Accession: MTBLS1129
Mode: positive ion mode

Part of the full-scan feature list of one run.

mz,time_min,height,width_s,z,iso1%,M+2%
644.842,0.33,6.2e3,1,-,-,-
576.851,0.33,5.8e3,1,-,-,-
361.003,0.33,5.7e3,2,-,-,-
178.059,0.33,5.2e3,3,-,-,-
459.104,0.33,4.8e3,1,-,-,-
291.015,0.33,4.8e3,1,-,-,-
524.839,0.33,4.8e3,1,-,-,-
560.878,0.33,4.4e3,2,-,-,-
660.816,0.33,4.4e3,1,-,-,-
628.864,0.33,4.4e3,1,-,-,-
663.068,0.33,4.2e3,1,-,-,-
336.019,0.33,4.1e3,2,-,-,-
372.887,0.33,4.0e3,2,-,-,-
548.993,0.33,3.6e3,1,-,-,-
455.164,0.33,3.5e3,1,-,-,-
471.134,0.33,3.3e3,2,-,-,-
780.816,0.33,3.1e3,1,-,-,-
566.895,0.33,1.3e4,1,-,-,-
578.943,0.33,1.3e4,1,-,-,-
480.840,0.33,1.2e4,1,-,-,-
310.915,0.33,1.2e4,1,-,-,-
630.794,0.33,1.0e4,1,-,-,-
355.062,0.33,1.0e4,2,-,-,-
834.755,0.33,1.0e4,1,-,-,-
634.883,0.33,9.6e3,1,-,-,-
275.043,0.33,9.2e3,2,-,-,-
562.805,0.33,9.1e3,1,-,-,-
954.762,0.33,9.1e3,1,-,-,-
702.872,0.33,8.7e3,1,-,-,-
124.922,0.33,8.0e3,1,-,-,-
902.743,0.33,7.9e3,1,-,-,-
575.000,0.33,7.5e3,1,-,-,-
374.976,0.33,7.2e3,1,-,-,-
412.852,0.33,7.1e3,1,-,-,-
600.843,0.33,6.6e3,1,-,-,-
448.894,0.33,6.4e3,1,-,-,-
90.977,0.33,5.9e3,2,-,-,-
548.829,0.33,5.9e3,1,-,-,-
616.817,0.33,5.5e3,1,-,-,-
351.993,0.33,5.5e3,1,-,-,-
646.930,0.33,5.4e3,1,-,-,-
336.847,0.33,5.3e3,2,-,-,-
684.808,0.33,5.2e3,1,-,-,-
559.028,0.33,3.3e3,1,-,-,-
571.933,0.33,3.3e3,1,-,-,-
294.943,0.33,2.9e3,1,-,-,-
642.989,0.33,2.5e3,1,-,-,-
539.983,0.33,2.4e3,2,-,-,-
387.009,0.34,1.1e4,1,-,-,-
197.102,0.34,9.9e3,2,-,-,-
181.962,0.34,1.3e4,1,-,-,-
239.921,0.34,1.1e4,2,-,-,-
165.988,0.34,1.1e4,1,-,-,-
213.077,0.34,8.2e3,2,-,-,-
150.014,0.34,7.8e3,1,-,-,-
193.000,0.34,6.9e3,1,-,-,-
179.092,0.34,6.7e3,2,-,-,-
201.934,0.35,7.9e3,1,-,-,-
196.880,0.35,7.3e3,2,-,-,-
177.026,0.35,5.5e3,1,-,-,-
180.003,0.35,4.0e3,1,-,-,-
110.071,0.35,1.3e4,1,-,-,-
180.904,0.35,1.2e4,2,-,-,-
164.930,0.35,1.2e4,2,-,-,-
169.058,0.35,1.1e4,1,-,-,-
280.095,0.35,1.1e4,1,-,-,-
151.048,0.35,8.0e3,2,-,-,-
353.056,0.35,7.5e3,2,-,-,-
185.959,0.35,7.2e3,2,-,-,-
263.015,0.35,5.1e3,2,-,-,-
189.136,0.35,4.9e3,1,-,-,-
229.982,0.35,3.7e3,2,-,-,-
162.958,0.35,3.6e3,1,-,-,-
137.071,0.35,3.1e3,2,-,-,-
157.108,0.35,3.0e3,2,-,-,-
290.150,0.35,2.5e3,1,-,-,-
253.011,0.36,1.1e4,3,-,-,-
192.026,0.36,1.1e4,2,-,-,-
152.033,0.36,8.3e3,2,-,-,-
326.016,0.36,7.8e3,2,-,-,-
291.133,0.36,7.7e3,2,-,-,-
316.995,0.36,6.8e3,7,-,-,-
332.990,0.36,6.2e3,2,-,-,-
289.947,0.36,6.1e3,2,-,-,-
304.164,0.36,6.1e3,2,-,-,-
305.004,0.36,5.5e3,2,-,-,-
333.967,0.36,4.1e3,2,-,-,-
349.943,0.36,3.9e3,2,-,-,-
452.949,0.36,3.4e3,1,-,-,-
125.000,0.36,3.3e3,1,-,-,-
311.984,0.36,3.3e3,1,-,-,-
320.977,0.36,3.2e3,3,-,-,-
468.923,0.36,3.2e3,2,-,-,-
376.976,0.36,2.6e3,2,-,-,-
445.983,0.36,2.6e3,1,-,-,-
278.884,0.36,2.3e3,3,-,-,-
272.092,0.36,2.2e3,1,-,-,-
424.958,0.36,2.2e3,2,-,-,-
159.078,0.36,1.0e4,2,-,-,-
84.044,0.36,8.9e3,2,-,-,-
